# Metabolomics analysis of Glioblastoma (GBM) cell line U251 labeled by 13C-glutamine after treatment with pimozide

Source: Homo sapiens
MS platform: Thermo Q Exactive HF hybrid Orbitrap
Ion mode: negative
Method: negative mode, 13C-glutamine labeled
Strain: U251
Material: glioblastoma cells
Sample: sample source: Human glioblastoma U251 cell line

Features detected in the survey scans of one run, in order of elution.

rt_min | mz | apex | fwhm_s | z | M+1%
9.13 | 133.014 | 1.2e6 | 1 | 1 | 4
9.13 | 224.989 | 9.8e5 | 70 | - | -
9.13 | 633.086 | 8.3e5 | 1 | 1 | 25
9.13 | 165.019 | 6.9e5 | 2 | 1 | 10
9.13 | 457.541 | 4.7e5 | 1 | 2 | 37
9.13 | 299.022 | 4.4e5 | 2 | 1 | 17
9.13 | 147.030 | 4.3e5 | 1 | - | -
9.13 | 610.059 | 3.4e5 | 1 | 1 | 22
9.13 | 649.081 | 3.3e5 | 1 | 1 | 24
9.13 | 115.004 | 2.7e5 | 1 | - | -
9.13 | 306.076 | 2.6e5 | 1 | 1 | 11
9.13 | 145.014 | 2.1e5 | 1 | - | -
9.13 | 111.009 | 1.9e5 | 1 | - | -
9.13 | 103.004 | 1.5e5 | 1 | - | -
9.13 | 174.041 | 1.4e5 | 1 | - | -
9.13 | 457.046 | 7.5e5 | 1 | - | -
9.13 | 469.053 | 4.1e5 | 1 | 2 | 38
9.13 | 356.993 | 3.8e5 | 1 | 1 | 25
9.13 | 267.016 | 3.6e5 | 4 | 1 | 15
9.13 | 297.026 | 3.2e5 | 2 | 1 | 18
9.13 | 476.557 | 3.1e5 | 2 | - | -
9.13 | 219.033 | 2.8e5 | 29 | - | -
9.13 | 129.019 | 2.8e5 | 14 | - | -
9.13 | 227.985 | 3.0e5 | 5 | - | -
9.13 | 468.560 | 2.7e5 | 1 | - | -
9.13 | 119.035 | 2.1e5 | 18 | - | -
9.13 | 161.045 | 2.1e5 | 25 | - | -
9.13 | 279.016 | 1.4e5 | 2 | 1 | 10
9.13 | 216.087 | 5.0e5 | 4 | - | -
9.13 | 329.085 | 4.1e5 | 2 | 1 | 12
9.13 | 117.019 | 4.0e5 | 17 | 1 | 4
9.13 | 134.047 | 3.3e5 | 2 | 1 | 4
9.13 | 326.110 | 2.6e5 | 2 | 1 | 13
9.13 | 173.045 | 1.7e5 | 14 | - | -
9.14 | 396.097 | 1.7e5 | 1 | 1 | 20
9.14 | 115.040 | 3.1e5 | 61 | 1 | 5
9.14 | 117.056 | 2.8e5 | 6 | 1 | 5
9.14 | 68.996 | 1.8e5 | 317 | - | -
9.15 | 477.050 | 2.2e5 | 2 | 2 | 42
9.15 | 634.071 | 3.4e5 | 2 | 1 | 26
9.16 | 324.528 | 6.7e5 | 2 | 2 | 28
9.16 | 469.544 | 2.2e5 | 2 | 1 | 13
9.17 | 267.073 | 4.8e5 | 2 | - | -
9.17 | 488.562 | 4.9e5 | 2 | - | -
9.17 | 282.084 | 1.0e6 | 2 | 1 | 11
9.17 | 480.565 | 5.4e5 | 2 | - | -
9.18 | 481.060 | 3.9e5 | 2 | 2 | 41
9.18 | 469.052 | 1.7e5 | 2 | - | -
9.19 | 328.114 | 1.7e5 | 3 | - | -
9.21 | 489.058 | 2.4e5 | 5 | 2 | 40
9.25 | 136.863 | 2.7e5 | 13 | - | -
9.31 | 155.874 | 2.5e5 | 12 | - | -
9.31 | 157.872 | 1.9e5 | 12 | - | -
9.34 | 319.089 | 3.8e5 | 3 | - | -
9.35 | 386.101 | 1.6e5 | 3 | - | -
9.35 | 256.093 | 4.7e5 | 3 | - | -
9.36 | 245.114 | 3.4e5 | 4 | - | -
9.36 | 302.099 | 1.4e5 | 3 | 1 | 20
9.38 | 154.947 | 2.9e5 | 10 | - | -
9.39 | 173.957 | 1.7e5 | 10 | - | -
9.39 | 190.018 | 1.6e5 | 7 | - | -
9.40 | 232.059 | 1.2e6 | 6 | 1 | 11
9.40 | 260.059 | 4.2e5 | 5 | 1 | 17
9.40 | 248.033 | 2.2e5 | 5 | - | -
9.40 | 338.036 | 5.0e5 | 6 | 1 | 15
9.40 | 147.045 | 4.9e5 | 5 | 1 | 10
9.40 | 246.074 | 2.9e5 | 5 | 1 | 17
9.42 | 232.924 | 3.0e5 | 45 | - | -
9.42 | 481.976 | 1.5e5 | 43 | - | -
9.42 | 279.016 | 1.5e5 | 8 | - | -
9.43 | 142.982 | 4.6e5 | 53 | - | -
9.44 | 156.998 | 1.5e5 | 52 | - | -
9.44 | 283.067 | 1.4e5 | 3 | - | -
9.56 | 286.911 | 3.0e5 | 38 | - | -
9.57 | 208.934 | 1.0e6 | 40 | - | -
9.59 | 210.931 | 5.8e5 | 39 | - | -
9.59 | 288.908 | 1.7e5 | 38 | - | -
9.65 | 302.966 | 6.8e5 | 57 | - | -
9.65 | 134.865 | 6.7e5 | 78 | - | -
9.65 | 60.016 | 2.8e5 | 32 | - | -
9.69 | 293.054 | 2.1e5 | 4 | 1 | 12
9.69 | 132.868 | 6.9e5 | 78 | - | -
9.71 | 235.072 | 1.4e5 | 4 | - | -
9.76 | 277.059 | 6.3e5 | 4 | 1 | 12
9.79 | 136.863 | 2.6e5 | 78 | - | -
9.81 | 86.008 | 1.4e5 | 29 | - | -
9.90 | 150.007 | 4.6e5 | 58 | - | -
9.96 | 170.017 | 1.3e5 | 2 | - | -
9.98 | 60.016 | 3.3e5 | 22 | - | -
10.02 | 304.962 | 5.4e5 | 57 | - | -
10.03 | 306.957 | 2.4e5 | 38 | - | -
10.08 | 393.069 | 1.4e5 | 2 | - | -
10.11 | 281.098 | 8.3e5 | 5 | - | -
10.11 | 459.195 | 7.8e5 | 3 | 1 | 20
10.11 | 286.090 | 7.6e5 | 4 | 1 | 14
10.11 | 256.076 | 6.3e5 | 6 | 1 | 11
10.11 | 146.082 | 4.8e5 | 4 | 1 | 6
10.11 | 370.135 | 2.5e5 | 4 | - | -
10.11 | 388.142 | 2.1e5 | 4 | - | -
10.11 | 316.082 | 1.6e5 | 4 | - | -
10.11 | 60.016 | 4.2e5 | 90 | - | -
10.11 | 88.040 | 3.0e5 | 4 | - | -
10.11 | 300.106 | 2.9e5 | 4 | - | -
10.12 | 255.083 | 2.1e5 | 6 | - | -
10.12 | 332.095 | 5.9e5 | 5 | - | -
10.12 | 428.084 | 1.9e5 | 5 | - | -
10.12 | 390.138 | 1.3e5 | 4 | 1 | 12
10.13 | 408.078 | 3.5e5 | 5 | 1 | 25
10.13 | 339.053 | 1.5e5 | 6 | - | -
10.15 | 155.002 | 7.1e5 | 303 | - | -
10.16 | 392.068 | 6.8e5 | 3 | - | -
10.16 | 394.065 | 1.8e5 | 4 | 1 | 17
10.19 | 117.056 | 1.6e5 | 9 | - | -
10.22 | 232.924 | 1.6e5 | 64 | - | -
10.40 | 144.978 | 3.8e5 | 170 | - | -
10.42 | 221.028 | 3.7e5 | 123 | - | -
10.42 | 98.972 | 1.3e6 | 171 | - | -
10.43 | 172.012 | 1.3e5 | 2 | - | -
10.47 | 212.927 | 1.4e5 | 61 | - | -
10.47 | 155.874 | 4.4e5 | 40 | - | -
10.53 | 176.039 | 4.2e5 | 6 | 1 | 12
10.54 | 145.051 | 4.7e5 | 11 | 1 | 7
10.56 | 147.029 | 1.4e5 | 4 | - | -
10.62 | 86.008 | 1.4e5 | 38 | - | -
10.63 | 172.012 | 1.4e5 | 5 | - | -
10.66 | 157.872 | 3.3e5 | 40 | - | -
10.82 | 259.130 | 2.6e5 | 4 | 1 | 14
10.82 | 246.990 | 2.2e5 | 88 | - | -
10.83 | 151.004 | 5.9e5 | 139 | 1 | 5
10.84 | 271.069 | 2.5e5 | 5 | 1 | 15
10.84 | 339.053 | 1.5e5 | 7 | - | -
10.84 | 299.070 | 1.3e5 | 4 | - | -
10.84 | 204.086 | 6.0e5 | 5 | 1 | 8
10.84 | 356.993 | 3.6e5 | 12 | - | -
10.84 | 248.986 | 3.1e5 | 81 | - | -
10.84 | 229.980 | 2.0e5 | 82 | - | -
10.84 | 358.989 | 1.8e5 | 13 | 1 | 21
10.84 | 279.016 | 3.0e5 | 7 | - | -
10.84 | 306.957 | 2.9e5 | 97 | 1 | 21
10.84 | 230.976 | 2.6e5 | 77 | - | -
10.84 | 342.087 | 1.7e5 | 4 | 1 | 19
10.85 | 147.029 | 1.5e5 | 13 | - | -
10.85 | 190.042 | 1.3e5 | 61 | - | -
10.85 | 332.058 | 1.7e5 | 3 | - | -
10.85 | 175.061 | 1.5e5 | 12 | - | -
10.88 | 170.014 | 2.0e5 | 136 | - | -
10.88 | 99.045 | 1.7e5 | 5 | - | -
10.89 | 313.054 | 2.2e5 | 4 | 1 | 22
10.89 | 173.006 | 1.4e5 | 114 | - | -
10.89 | 311.059 | 1.4e5 | 4 | 1 | 17
10.91 | 181.051 | 1.0e6 | 5 | 1 | 10
10.96 | 288.908 | 1.7e5 | 17 | - | -
10.97 | 172.009 | 1.7e5 | 87 | - | -
10.97 | 302.966 | 7.7e5 | 136 | - | -
10.97 | 304.962 | 6.6e5 | 65 | - | -
10.97 | 172.012 | 1.5e5 | 1 | - | -
10.99 | 211.040 | 5.4e5 | 123 | - | -
10.99 | 286.911 | 2.7e5 | 22 | - | -
11.02 | 157.872 | 3.6e5 | 78 | - | -
11.06 | 259.130 | 3.6e5 | 4 | 1 | 14
11.14 | 155.874 | 4.6e5 | 78 | - | -
11.17 | 364.019 | 2.3e5 | 6 | 1 | 19
11.23 | 229.034 | 1.7e5 | 10 | - | -
11.26 | 130.059 | 1.2e6 | 11 | - | -
11.26 | 277.074 | 4.7e5 | 10 | - | -
11.26 | 305.016 | 2.7e5 | 13 | 1 | 17
11.26 | 279.069 | 1.4e5 | 11 | 1 | 11
11.27 | 197.043 | 2.3e5 | 11 | - | -
11.28 | 303.020 | 8.0e5 | 13 | 1 | 17
11.28 | 227.039 | 2.9e5 | 12 | - | -
11.61 | 210.931 | 5.3e5 | 121 | - | -
11.63 | 174.956 | 8.4e5 | 64 | - | -
11.63 | 208.934 | 9.6e5 | 121 | - | -
11.63 | 303.966 | 1.4e5 | 70 | - | -
11.65 | 220.065 | 2.6e5 | 5 | - | -
11.65 | 60.016 | 3.8e5 | 17 | - | -
11.66 | 145.051 | 1.0e6 | 6 | 1 | 7
11.68 | 252.087 | 3.1e5 | 5 | - | -
11.71 | 217.003 | 4.8e5 | 59 | - | -
11.73 | 172.098 | 1.7e5 | 5 | - | -
11.78 | 72.993 | 3.5e5 | 29 | - | -
11.86 | 227.039 | 1.8e5 | 11 | - | -
11.86 | 157.087 | 1.5e5 | 6 | - | -
11.86 | 303.020 | 7.6e5 | 12 | 1 | 17
11.86 | 197.043 | 1.7e5 | 10 | - | -
11.86 | 277.074 | 3.5e5 | 10 | 1 | 17
11.86 | 201.077 | 1.6e5 | 6 | 1 | 9
11.87 | 101.061 | 1.3e5 | 10 | - | -
11.89 | 60.016 | 3.8e5 | 7 | - | -
11.94 | 188.093 | 6.8e5 | 5 | - | -
11.98 | 156.066 | 1.6e5 | 10 | 1 | 7
11.99 | 121.029 | 1.1e6 | 8 | 1 | 8
12.17 | 159.066 | 3.9e5 | 12 | 1 | 8
12.19 | 172.040 | 1.8e5 | 5 | - | -
12.20 | 171.066 | 1.3e5 | 11 | - | -
12.21 | 150.007 | 5.6e5 | 147 | - | -
12.22 | 195.013 | 7.0e5 | 83 | 1 | 7
12.22 | 150.011 | 4.1e5 | 148 | - | -
12.23 | 267.016 | 3.5e5 | 53 | - | -
12.23 | 148.011 | 2.9e5 | 173 | - | -
